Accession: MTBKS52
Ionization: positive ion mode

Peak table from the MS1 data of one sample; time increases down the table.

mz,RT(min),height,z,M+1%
115.967,5.62,1.6e1,-,-
497.212,5.62,1.0e1,-,-
491.112,5.62,1.2e1,-,-
143.961,5.64,1.0e1,-,-
145.932,5.67,1.0e1,-,-
803.250,5.67,2.2e1,-,-
171.994,5.67,2.1e1,-,-
111.986,5.69,2.5e1,-,-
169.977,5.69,1.9e1,-,-
258.889,5.69,1.2e1,-,-
156.969,5.70,1.4e1,-,-
741.216,5.71,2.7e1,-,-
493.141,5.72,2.2e1,-,-
742.172,5.72,1.5e1,-,-
158.002,5.72,1.0e1,-,-
112.955,5.73,1.5e1,-,-
139.995,5.73,1.1e1,-,-
771.220,5.74,5.1e1,-,-
229.147,5.74,1.5e1,-,-
184.985,5.74,1.1e1,-,-
111.519,5.75,9.2e0,-,-
772.206,5.76,2.2e1,-,-
241.888,5.76,1.1e1,-,-
149.958,5.76,9.4e0,-,-
115.967,5.78,2.0e1,-,-
154.994,5.78,1.7e1,-,-
236.943,5.78,1.1e1,-,-
156.969,5.78,1.4e1,-,-
112.016,5.79,2.5e1,-,-
143.958,5.79,9.3e0,-,-
112.960,5.81,1.4e1,-,-
141.962,5.83,3.9e1,-,-
139.025,5.83,1.0e1,-,-
117.955,5.84,1.0e1,-,-
145.933,5.85,1.3e1,-,-
171.992,5.88,1.3e1,-,-
114.971,5.88,1.1e1,-,-
237.966,5.89,1.6e1,-,-
1294.143,5.89,1.1e1,-,-
139.988,5.91,1.4e1,-,-
